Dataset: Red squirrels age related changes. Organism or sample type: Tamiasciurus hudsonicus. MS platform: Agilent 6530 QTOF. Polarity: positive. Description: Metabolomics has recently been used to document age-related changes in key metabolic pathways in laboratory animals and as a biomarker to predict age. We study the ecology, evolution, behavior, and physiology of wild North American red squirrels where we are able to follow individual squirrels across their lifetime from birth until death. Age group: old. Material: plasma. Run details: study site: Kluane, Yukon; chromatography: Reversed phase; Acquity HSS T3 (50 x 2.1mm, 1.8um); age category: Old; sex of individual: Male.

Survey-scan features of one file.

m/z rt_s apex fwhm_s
990.454 1115 7.1e3 5
738.423 1115 4.4e3 4
488.301 1115 3.2e3 5
996.468 1115 3.0e3 5
315.103 1115 2.8e3 4
401.197 1116 9.3e3 6
851.397 1116 9.1e3 4
475.169 1116 7.4e3 6
491.137 1116 6.6e3 6
873.404 1116 6.2e3 4
818.503 1116 6.1e3 4
521.171 1116 5.6e3 6
446.255 1116 4.5e3 6
119.087 1116 3.6e3 5
490.132 1116 2.9e3 4
285.189 1116 7.2e3 5
227.085 1116 3.1e3 5
435.280 1116 3.1e3 6
418.262 1117 4.5e3 4
335.220 1119 6.8e3 6
295.224 1119 2.8e3 7
327.192 1120 4.0e3 5
456.333 1121 9.9e3 5
181.159 1121 8.5e3 5
253.144 1121 5.4e3 4
239.163 1121 1.2e4 5
199.169 1122 1.6e4 5
163.148 1122 3.5e3 4
337.234 1122 3.5e3 6
330.264 1122 3.2e3 8
552.259 1123 4.9e3 5
353.231 1123 3.4e3 23
143.996 1123 2.8e3 5
343.225 1124 3.4e3 5
480.287 1126 3.8e3 3
215.165 1126 8.1e3 5
492.273 1126 4.0e3 5
470.290 1126 3.4e3 7
479.322 1126 3.0e3 5
155.143 1127 1.1e4 5
469.283 1127 3.4e3 6
277.179 1127 5.3e3 4
342.265 1129 1.5e4 5
291.159 1130 8.3e3 4
251.165 1130 7.1e3 5
304.301 1130 1.4e4 7
355.261 1130 2.8e3 6
351.216 1131 5.6e3 7
357.204 1133 3.9e3 7
128.988 1133 6.9e3 156
367.246 1133 3.5e3 20
253.179 1134 4.7e3 5
198.186 1134 3.4e3 5
358.295 1135 6.8e3 5
213.184 1135 2.8e3 6
335.221 1136 5.4e3 9
140.990 1136 2.9e3 5
158.009 1138 2.9e3 34
318.264 1139 5.3e3 5
309.663 1141 4.8e3 6
404.332 1141 2.9e3 7
602.350 1141 5.1e3 6
109.101 1141 3.1e3 5
153.127 1142 1.7e4 5
244.227 1142 9.5e3 5
311.156 1142 7.3e3 5
95.086 1142 4.7e3 5
265.173 1142 4.1e3 8
83.086 1142 3.0e3 6
153.592 1142 2.8e3 5
477.300 1142 1.3e4 5
144.586 1142 7.0e3 5
121.099 1142 5.4e3 6
151.148 1142 3.7e3 5
149.132 1142 3.6e3 5
498.326 1144 3.6e3 4
140.993 1144 3.0e3 10
520.323 1144 5.7e3 5
517.246 1145 7.9e3 4
480.339 1145 3.6e3 5
539.227 1145 3.4e3 4
519.330 1145 1.0e4 5
319.195 1145 4.7e3 4
461.325 1145 3.4e3 5
437.216 1146 8.4e3 5
140.989 1146 3.1e3 5
328.230 1147 5.9e3 6
357.204 1147 4.6e3 5
448.307 1147 3.2e3 5
466.317 1147 5.6e3 5
265.179 1147 5.6e3 6
328.233 1148 6.4e3 5
143.995 1150 3.3e3 7
394.295 1151 3.7e3 5
203.179 1151 3.1e3 11
419.207 1152 4.1e3 6
168.983 1152 3.2e3 50
343.296 1153 1.4e4 5
265.174 1155 4.4e3 2
337.235 1156 3.3e3 21
